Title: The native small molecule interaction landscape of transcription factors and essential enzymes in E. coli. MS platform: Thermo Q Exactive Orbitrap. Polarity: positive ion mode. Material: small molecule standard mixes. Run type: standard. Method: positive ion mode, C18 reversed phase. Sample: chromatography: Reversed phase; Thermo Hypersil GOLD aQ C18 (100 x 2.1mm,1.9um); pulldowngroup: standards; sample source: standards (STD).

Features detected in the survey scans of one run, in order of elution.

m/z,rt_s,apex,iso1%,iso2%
379.076,244,1.6e5,-,-
245.175,244,1.3e5,-,-
387.148,244,1.0e5,-,-
173.096,244,1.0e5,-,-
285.079,244,9.3e4,-,-
307.132,244,9.1e4,-,-
401.126,244,8.8e4,-,-
355.121,244,8.3e4,-,-
211.112,244,7.2e4,-,-
201.127,244,7.1e4,-,-
185.096,244,7.0e4,-,-
251.143,244,6.4e4,-,-
444.123,244,6.2e4,-,-
231.159,244,5.3e4,-,-
327.090,244,4.7e4,-,-
367.211,244,4.0e4,-,-
183.138,244,3.9e4,-,-
171.081,244,3.8e4,-,-
224.063,244,3.6e4,-,-
377.233,244,3.3e4,-,-
525.005,244,3.0e4,-,-
167.086,244,2.5e4,-,-
539.019,244,2.5e4,-,-
423.237,244,2.0e4,-,-
262.238,245,1.1e5,-,-
202.217,245,1.0e5,-,-
225.043,245,1.0e5,-,-
351.089,245,9.9e4,-,-
309.170,245,9.5e4,-,-
479.226,245,6.2e4,-,-
378.213,245,6.0e4,-,-
285.149,245,4.6e4,-,-
227.022,245,3.9e4,-,-
322.952,245,3.8e4,-,-
294.994,245,3.5e4,-,-
339.199,245,2.7e4,-,-
319.189,245,2.5e4,-,-
189.978,245,2.3e4,-,-
436.235,246,2.3e5,27,-
439.233,246,2.2e5,25,-
235.133,246,1.5e5,-,-
327.009,246,1.4e5,-,-
329.006,246,1.4e5,-,-
408.229,246,1.2e5,-,-
283.191,246,9.8e4,-,-
205.159,246,8.6e4,-,-
251.000,246,7.8e4,-,-
457.243,246,7.0e4,-,-
418.224,246,6.8e4,-,-
490.154,246,6.5e4,-,-
429.103,246,5.5e4,-,-
368.262,246,5.1e4,-,-
207.092,246,5.1e4,-,-
206.154,246,4.5e4,-,-
305.174,246,4.0e4,-,-
314.269,246,3.3e4,-,-
327.181,246,2.5e4,-,-
357.174,246,2.4e4,-,-
241.141,247,1.7e5,-,-
181.159,247,9.1e4,-,-
251.128,248,2.9e5,-,-
335.183,248,2.0e5,-,-
267.196,248,2.0e5,15,-
320.165,248,1.0e5,-,-
343.119,248,8.3e4,-,-
350.212,248,5.8e4,-,-
369.136,248,5.8e4,-,-
273.109,248,5.0e4,-,-
241.038,248,4.3e4,-,-
321.169,248,4.0e4,-,-
297.170,248,3.1e4,-,-
321.205,248,2.5e4,-,-
467.875,248,2.2e4,-,-
371.115,249,2.8e5,13,-
181.122,249,2.7e5,-,-
636.271,249,2.2e5,34,-
339.178,249,1.7e5,-,-
183.081,249,1.5e5,-,-
443.119,249,1.4e5,-,-
403.139,249,1.4e5,-,-
219.102,249,1.3e5,-,-
299.185,249,1.3e5,-,-
367.143,249,1.1e5,-,-
171.138,249,1.0e5,-,-
401.081,249,9.9e4,-,-
511.036,249,9.1e4,-,-
317.196,249,8.7e4,-,-
810.376,249,8.5e4,-,-
356.243,249,7.8e4,-,-
424.118,249,7.6e4,-,-
341.068,249,7.3e4,-,-
181.050,249,6.5e4,-,-
353.209,249,5.1e4,-,-
153.128,249,4.2e4,-,-
165.128,249,4.2e4,-,-
327.052,249,3.8e4,-,-
313.216,249,3.4e4,-,-
295.153,249,3.3e4,-,-
337.200,249,3.1e4,-,-
353.232,249,2.9e4,-,-
